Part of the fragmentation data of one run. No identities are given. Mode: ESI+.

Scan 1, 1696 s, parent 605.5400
265.316:999 266.316:902 267.278:77 321.335:184 322.361:218 323.357:46 339.362:195 340.368:232 341.360:47 512.578:41 529.736:42 530.560:286 531.531:56 548.472:91

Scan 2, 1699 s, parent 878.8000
576.698:57 577.654:346 578.646:999 579.601:957 580.585:69 581.617:52 603.595:141 604.651:509 605.619:569 861.922:283

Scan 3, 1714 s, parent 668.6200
283.352:152 369.458:491 370.402:999 371.400:864 650.766:186 651.731:198

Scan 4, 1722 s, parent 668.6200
283.321:180 311.365:229 369.387:403 370.450:999 371.368:728 650.694:205 651.655:133

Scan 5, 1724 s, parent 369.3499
81.093:37 95.107:69 109.083:61 123.147:44 135.109:267 147.101:219 149.142:167 161.143:398 163.176:101 165.171:57 175.194:194 177.134:47 189.193:265 193.186:55 201.179:72 203.171:287 205.251:95 215.153:184 217.259:111 219.210:177 229.229:182 231.202:35 233.239:294 243.206:524 245.266:68 247.223:110 257.203:258 259.215:263 261.253:41 271.260:65 273.227:212 285.235:86 287.237:325 299.343:74 313.299:83 369.349:999

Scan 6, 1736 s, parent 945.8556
573.693:28 575.584:61 576.686:53 601.621:68 602.586:110 603.556:316 604.577:364 618.501:40 620.714:27 623.632:41 643.623:32 644.661:25 645.648:416 646.602:549 647.685:84 648.639:157 658.741:28 661.652:39 663.532:99 664.667:26 665.556:62 666.568:29 671.689:49 674.580:72 815.517:33 860.684:44 885.083:53 885.836:137 887.737:37 909.546:30 910.357:26 911.015:60 927.189:39 927.955:238 928.906:308 945.852:999

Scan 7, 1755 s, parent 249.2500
118.146:282 132.137:999 231.236:101

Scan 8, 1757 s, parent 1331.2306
441.251:168 509.809:172 543.527:321 673.555:640 675.037:366 680.738:407 681.884:242 870.167:159 888.022:142 901.813:212 961.128:137 990.791:285 1029.575:154 1032.785:210 1060.281:205 1093.529:195 1102.223:223 1108.485:422 1113.387:163 1118.286:385 1125.891:147 1159.913:171 1178.223:161 1198.967:383 1206.532:211 1207.567:294 1246.564:168 1258.089:141 1259.976:152 1270.609:151 1273.748:223 1280.240:152 1286.397:163 1296.106:223 1301.350:181 1314.002:999

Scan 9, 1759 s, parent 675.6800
305.281:644 306.292:999 307.271:303 369.388:62

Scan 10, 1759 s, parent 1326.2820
673.695:252 674.778:427 675.731:243 965.097:989 1079.785:225 1145.212:750 1197.863:537 1224.393:378 1252.122:183 1263.624:674 1282.594:270 1290.253:186 1300.641:401 1309.223:454 1309.973:999 1311.442:444 1317.640:473

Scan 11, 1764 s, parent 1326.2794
429.334:68 509.727:117 673.586:999 674.690:493 675.773:458 676.517:224 711.667:52 844.377:149 871.993:121 907.670:107 981.741:441 1045.421:95 1049.950:94 1157.230:150 1193.899:331 1241.467:157 1267.852:182 1268.920:63 1270.259:191 1271.256:183 1279.040:70 1281.193:124 1289.580:115 1296.092:258 1297.033:400 1308.646:492 1316.650:347 1323.393:126 1324.383:106

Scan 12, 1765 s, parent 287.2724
95.088:165 107.128:79 109.094:140 119.065:53 121.089:180 133.057:99 135.087:457 147.111:231 149.123:225 151.131:87 161.104:462 163.143:153 165.109:119 175.142:999 177.132:257 179.153:147 189.195:395 191.167:317 203.178:592 205.232:279 217.175:407 231.153:563 245.237:99 259.325:135

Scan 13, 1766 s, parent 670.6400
281.166:108 284.353:121 295.044:75 303.262:388 311.348:399 312.318:202 313.376:122 367.326:106 369.383:535 370.359:999 371.344:551 383.206:95 388.353:95 425.346:134 445.519:85 456.333:90 461.407:74 466.082:77 470.378:90 523.455:163 539.548:72 540.371:72 541.367:79 554.342:95 570.709:125 583.430:86 594.544:86 597.412:158 610.254:170 611.357:195 612.449:187 624.492:89 625.238:79 634.928:606 652.595:905 653.445:797

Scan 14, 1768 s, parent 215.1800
105.126:203 119.093:479 131.150:173 133.099:668 135.139:256 145.079:344 149.040:44 159.168:999 173.158:484 187.183:659 197.192:80

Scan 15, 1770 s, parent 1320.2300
530.631:194 613.277:289 615.437:402 628.777:240 665.319:630 687.521:303 845.338:999 886.543:241 915.713:517 921.822:334 938.887:460 964.791:181 968.719:369 1039.453:267 1059.832:177 1061.479:193 1099.831:332 1113.887:142 1118.639:388 1162.121:361 1170.460:212 1177.910:194 1221.090:205 1233.151:482 1244.230:468 1246.986:377 1260.452:634 1263.564:233 1267.200:323 1271.080:163 1272.466:195 1298.303:843 1299.613:460 1301.639:183 1302.607:574 1303.234:315

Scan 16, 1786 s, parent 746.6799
95.084:89 133.086:605 137.146:80 145.991:81 169.126:79 173.077:105 174.040:85 177.111:93 181.084:148 184.073:999 195.101:101 197.078:123 220.106:90 227.201:120 237.109:91 394.820:80 494.223:81 616.385:149 668.490:193 670.606:88 686.345:76

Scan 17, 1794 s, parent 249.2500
118.139:286 132.138:999 231.154:109

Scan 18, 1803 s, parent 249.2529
118.103:291 132.084:999 231.145:119

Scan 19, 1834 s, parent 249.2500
118.080:300 132.125:999 231.108:113

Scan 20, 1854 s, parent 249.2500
118.129:289 132.132:999 231.157:101

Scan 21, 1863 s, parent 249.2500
118.117:278 132.087:999 231.234:102

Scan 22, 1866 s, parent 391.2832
113.054:218 149.046:613 150.005:311 167.049:112 168.034:58 195.131:29 261.074:94 262.119:106 279.122:261 280.136:556 318.115:26 329.095:32 331.310:29 332.059:128 333.112:82 334.156:43 335.022:39 350.016:26 351.125:28 357.274:49 373.271:40 374.243:238 375.162:227 384.120:38 391.286:999

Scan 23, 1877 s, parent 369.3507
95.132:145 109.121:146 121.142:110 123.147:149 135.125:558 147.122:437 149.182:371 161.162:669 163.137:205 165.169:109 175.144:436 177.171:126 179.196:177 189.177:478 201.165:170 203.200:550 205.214:212 215.199:342 217.195:210 219.227:332 229.211:327 233.232:654 243.229:999 245.299:174 257.256:590 259.257:572 271.195:128 273.259:427 281.118:118 285.301:168 287.222:627 309.121:254 311.235:102 313.359:246 327.177:188 351.198:306

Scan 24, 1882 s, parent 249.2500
118.129:264 132.138:999 231.130:108

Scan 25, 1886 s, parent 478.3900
123.126:63 169.183:79 209.131:65 265.122:65 291.143:87 321.304:73 337.285:60 345.329:66 347.224:105 350.979:70 361.190:58 365.215:144 373.179:57 377.326:70 379.214:68 391.361:172 393.132:141 404.357:79 405.409:69 415.343:58 417.296:115 418.199:311 419.158:540 420.241:264 421.244:246 433.399:147 435.273:100 436.251:84 437.184:81 442.198:71 443.356:283 459.680:153 460.449:926 461.349:999 462.455:78 469.088:72

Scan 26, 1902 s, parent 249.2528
118.130:304 132.111:999 231.128:114

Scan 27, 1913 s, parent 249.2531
118.100:312 132.070:999 231.148:101

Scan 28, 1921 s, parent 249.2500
118.147:323 132.139:999 231.165:109

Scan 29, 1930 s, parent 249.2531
118.127:287 132.111:999 231.131:105

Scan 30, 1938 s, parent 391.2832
71.080:97 113.102:183 114.114:71 123.139:23 149.044:572 150.032:280 167.068:118 168.106:49 195.153:26 261.143:73 262.161:89 279.104:353 280.129:468 307.127:32 332.163:125 333.114:69 334.133:48 335.038:38 346.422:31 348.203:34 350.057:25 351.134:35 356.259:34 357.234:66 374.165:315 375.153:213 391.286:999

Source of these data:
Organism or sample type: Homo sapiens
Instrument: LTQ Velos ETD
Sample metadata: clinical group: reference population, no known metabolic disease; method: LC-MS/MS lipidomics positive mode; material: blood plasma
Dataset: Undiagnosed Disease Network Study Results, Plasma lipidomics and metabolomics
